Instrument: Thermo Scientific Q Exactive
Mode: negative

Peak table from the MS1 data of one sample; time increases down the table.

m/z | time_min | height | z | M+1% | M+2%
112.971 | 2.77 | 4.5e5 | - | - | -
429.195 | 2.77 | 3.8e5 | 1 | 25 | -
509.122 | 2.77 | 2.7e5 | - | - | -
666.535 | 2.77 | 2.5e5 | - | - | -
339.199 | 2.77 | 2.4e5 | - | - | -
263.013 | 2.77 | 2.3e5 | - | - | -
237.149 | 2.77 | 1.7e5 | - | - | -
97.450 | 2.77 | 1.6e5 | - | - | -
188.075 | 2.78 | 3.8e5 | - | - | -
412.343 | 2.78 | 3.4e5 | - | - | -
344.157 | 2.78 | 2.3e5 | - | - | -
473.282 | 2.78 | 2.1e5 | - | - | -
299.119 | 2.78 | 2.1e5 | - | - | -
124.991 | 2.78 | 1.8e5 | - | - | -
183.066 | 2.78 | 6.9e5 | 1 | 8 | -
376.269 | 2.78 | 5.2e5 | - | - | -
417.603 | 2.78 | 5.1e5 | - | - | -
172.991 | 2.78 | 3.7e5 | - | - | -
250.019 | 2.78 | 3.1e5 | - | - | -
315.253 | 2.78 | 2.4e5 | - | - | -
195.139 | 2.78 | 2.1e5 | - | - | -
201.113 | 2.78 | 2.1e5 | - | - | -
307.158 | 2.78 | 2.0e5 | - | - | -
848.381 | 2.78 | 1.9e5 | - | - | -
218.985 | 2.78 | 1.9e5 | - | - | -
614.544 | 2.78 | 1.8e5 | - | - | -
258.116 | 2.78 | 1.7e5 | - | - | -
137.986 | 2.78 | 1.6e5 | - | - | -
297.243 | 2.79 | 6.3e5 | 1 | 13 | -
530.277 | 2.79 | 5.0e5 | - | - | -
451.205 | 2.79 | 4.3e5 | - | - | -
547.294 | 2.79 | 3.4e5 | - | - | -
555.317 | 2.79 | 2.6e5 | - | - | -
373.278 | 2.79 | 1.9e5 | - | - | -
400.306 | 2.79 | 1.6e5 | - | - | -
659.546 | 2.79 | 5.4e5 | 1 | 40 | -
687.577 | 2.79 | 4.6e5 | - | - | -
417.040 | 2.79 | 4.4e5 | - | - | -
585.509 | 2.79 | 4.3e5 | - | - | -
393.300 | 2.79 | 3.1e5 | - | - | -
298.046 | 2.79 | 2.8e5 | - | - | -
315.057 | 2.79 | 2.1e5 | - | - | -
241.217 | 2.79 | 2.0e5 | - | - | -
459.368 | 2.79 | 1.8e5 | - | - | -
286.603 | 2.80 | 1.4e5 | - | - | -
156.001 | 2.80 | 1.3e5 | - | - | -
493.122 | 2.80 | 4.7e5 | - | - | -
371.281 | 2.80 | 4.6e5 | - | - | -
407.256 | 2.80 | 3.2e5 | - | - | -
503.207 | 2.80 | 3.0e5 | - | - | -
415.138 | 2.80 | 1.7e5 | - | - | -
428.766 | 2.80 | 1.7e5 | - | - | -
131.071 | 2.80 | 1.7e5 | - | - | -
227.201 | 2.81 | 9.5e5 | - | - | -
432.303 | 2.81 | 9.5e5 | - | - | -
129.092 | 2.81 | 9.1e5 | 1 | 7 | -
495.119 | 2.81 | 3.8e5 | - | - | -
447.062 | 2.81 | 3.6e5 | - | - | -
133.991 | 2.81 | 1.9e5 | - | - | -
260.034 | 2.81 | 1.8e5 | - | - | -
79.957 | 2.81 | 1.6e5 | - | - | -
452.208 | 2.81 | 1.4e5 | - | - | -
355.665 | 2.81 | 1.3e5 | - | - | -
352.321 | 2.81 | 1.3e5 | - | - | -
288.113 | 2.81 | 1.2e5 | - | - | -
329.190 | 2.81 | 7.1e5 | - | - | -
449.173 | 2.81 | 4.7e5 | - | - | -
743.472 | 2.81 | 4.0e5 | 1 | 35 | -
453.203 | 2.81 | 3.8e5 | 1 | 28 | -
130.944 | 2.81 | 2.4e5 | - | - | -
451.169 | 2.81 | 1.9e5 | - | - | -
351.146 | 2.81 | 1.7e5 | - | - | -
479.337 | 2.81 | 1.7e5 | - | - | -
347.243 | 2.81 | 1.6e5 | - | - | -
391.053 | 2.81 | 1.5e5 | - | - | -
254.882 | 2.81 | 1.5e5 | - | - | -
349.202 | 2.81 | 1.5e5 | - | - | -
419.210 | 2.81 | 1.3e5 | - | - | -
136.991 | 2.82 | 1.5e5 | - | - | -
549.079 | 2.82 | 1.4e5 | - | - | -
611.524 | 2.82 | 1.1e5 | - | - | -
279.123 | 2.83 | 8.3e5 | 1 | 13 | -
451.305 | 2.83 | 5.9e5 | - | - | -
363.264 | 2.83 | 4.0e5 | - | - | -
461.347 | 2.83 | 3.0e5 | - | - | -
255.365 | 2.83 | 3.0e5 | - | - | -
151.040 | 2.83 | 2.9e5 | - | - | -
299.044 | 2.83 | 2.5e5 | - | - | -
199.134 | 2.83 | 2.1e5 | - | - | -
547.080 | 2.83 | 1.8e5 | - | - | -
113.024 | 2.83 | 1.7e5 | - | - | -
228.204 | 2.83 | 1.6e5 | - | - | -
335.222 | 2.83 | 1.3e5 | - | - | -
217.011 | 2.83 | 1.2e5 | - | - | -
333.228 | 2.83 | 4.2e5 | - | - | -
85.029 | 2.83 | 2.5e5 | - | - | -
428.337 | 2.83 | 2.0e5 | - | - | -
239.128 | 2.83 | 2.0e5 | - | - | -
550.244 | 2.83 | 1.8e5 | - | - | -
530.259 | 2.83 | 1.4e5 | - | - | -
472.885 | 2.83 | 1.3e5 | - | - | -
803.493 | 2.83 | 1.3e5 | - | - | -
96.009 | 2.83 | 1.3e5 | - | - | -
448.064 | 2.84 | 1.7e5 | - | - | -
172.957 | 2.84 | 1.7e5 | - | - | -
570.170 | 2.84 | 1.5e5 | - | - | -
473.549 | 2.84 | 1.3e5 | - | - | -
295.085 | 2.84 | 1.3e5 | - | - | -
183.066 | 2.84 | 7.1e5 | - | - | -
313.119 | 2.84 | 5.2e5 | 1 | 17 | -
175.024 | 2.84 | 3.8e5 | - | - | -
122.033 | 2.84 | 3.6e5 | - | - | -
165.055 | 2.84 | 2.8e5 | - | - | -
453.220 | 2.84 | 2.6e5 | - | - | -
116.050 | 2.84 | 2.6e5 | - | - | -
459.201 | 2.84 | 2.2e5 | - | - | -
335.151 | 2.84 | 2.1e5 | - | - | -
95.980 | 2.84 | 1.8e5 | - | - | -
225.007 | 2.84 | 1.7e5 | - | - | -
568.173 | 2.84 | 1.5e5 | - | - | -
223.097 | 2.84 | 1.2e5 | - | - | -
307.264 | 2.84 | 1.2e5 | - | - | -
179.038 | 2.85 | 8.8e5 | - | - | -
373.045 | 2.85 | 7.8e5 | 1 | 36 | 26
478.226 | 2.85 | 5.2e5 | - | - | -
403.269 | 2.85 | 4.7e5 | 1 | 33 | -
468.159 | 2.85 | 3.3e5 | - | - | -
227.129 | 2.85 | 2.9e5 | - | - | -
178.844 | 2.85 | 2.5e5 | - | - | -
283.155 | 2.85 | 2.1e5 | - | - | -
198.113 | 2.85 | 1.8e5 | - | - | -
305.248 | 2.85 | 1.8e5 | - | - | -
519.202 | 2.85 | 1.7e5 | - | - | -
225.113 | 2.85 | 1.5e5 | - | - | -
108.021 | 2.85 | 1.4e5 | - | - | -
486.231 | 2.85 | 1.4e5 | - | - | -
252.884 | 2.85 | 1.3e5 | - | - | -
488.247 | 2.85 | 6.9e5 | 1 | 37 | -
264.625 | 2.85 | 4.0e5 | - | - | -
533.217 | 2.85 | 3.2e5 | - | - | -
492.278 | 2.85 | 2.5e5 | 1 | 37 | -
180.842 | 2.85 | 2.3e5 | - | - | -
465.104 | 2.85 | 2.1e5 | - | - | -
264.073 | 2.85 | 2.0e5 | - | - | -
359.207 | 2.85 | 1.9e5 | - | - | -
457.185 | 2.85 | 1.8e5 | - | - | -
221.104 | 2.85 | 1.6e5 | - | - | -
455.220 | 2.85 | 1.5e5 | - | - | -
455.315 | 2.85 | 1.5e5 | - | - | -
202.051 | 2.85 | 1.3e5 | - | - | -
325.202 | 2.85 | 1.2e5 | - | - | -
431.315 | 2.85 | 1.1e5 | - | - | -
193.123 | 2.85 | 1.1e5 | - | - | -
445.186 | 2.86 | 9.9e5 | 1 | 23 | -
174.059 | 2.86 | 3.8e5 | - | - | -
448.216 | 2.86 | 3.4e5 | - | - | -
159.064 | 2.86 | 3.2e5 | - | - | -
373.296 | 2.86 | 2.0e5 | - | - | -
118.030 | 2.86 | 1.9e5 | - | - | -
299.259 | 2.86 | 1.8e5 | - | - | -
505.187 | 2.86 | 1.7e5 | - | - | -
215.165 | 2.86 | 1.6e5 | - | - | -
385.178 | 2.86 | 1.3e5 | - | - | -
187.097 | 2.86 | 1.3e5 | - | - | -
445.317 | 2.86 | 1.2e5 | - | - | -
479.229 | 2.86 | 1.4e5 | - | - | -
426.322 | 2.86 | 1.1e5 | - | - | -
253.217 | 2.86 | 1.1e5 | - | - | -
162.056 | 2.87 | 3.9e5 | - | - | -
467.103 | 2.87 | 1.8e5 | - | - | -
265.127 | 2.87 | 1.5e5 | - | - | -
926.470 | 2.87 | 1.4e5 | - | - | -
120.016 | 2.87 | 1.1e5 | - | - | -
157.050 | 2.87 | 1.7e5 | - | - | -
421.259 | 2.87 | 1.3e5 | - | - | -
277.155 | 2.87 | 1.2e5 | - | - | -
445.199 | 2.88 | 9.9e5 | - | - | -
446.202 | 2.88 | 6.3e5 | 1 | 28 | -
100.004 | 2.88 | 3.3e5 | - | - | -
140.919 | 2.88 | 3.2e5 | - | - | -
331.191 | 2.88 | 2.8e5 | - | - | -
449.219 | 2.88 | 1.2e5 | - | - | -
267.160 | 2.88 | 1.1e5 | - | - | -
467.155 | 2.89 | 1.0e6 | - | - | -
389.039 | 2.89 | 5.4e5 | 1 | 23 | -
490.263 | 2.89 | 5.2e5 | 1 | 41 | -
255.009 | 2.89 | 5.1e5 | - | - | -
461.249 | 2.89 | 4.4e5 | 2 | 61 | -
462.232 | 2.89 | 3.2e5 | 1 | 38 | -
464.247 | 2.89 | 2.9e5 | 1 | 32 | -
271.119 | 2.89 | 2.7e5 | - | - | -
185.118 | 2.89 | 2.4e5 | - | - | -
136.040 | 2.89 | 2.1e5 | - | - | -
327.181 | 2.89 | 1.8e5 | - | - | -
512.640 | 2.89 | 1.3e5 | - | - | -
241.108 | 2.89 | 1.3e5 | - | - | -
345.192 | 2.89 | 1.2e5 | - | - | -
301.129 | 2.89 | 1.2e5 | - | - | -
417.043 | 2.89 | 1.2e5 | - | - | -
271.155 | 2.89 | 1.1e5 | - | - | -
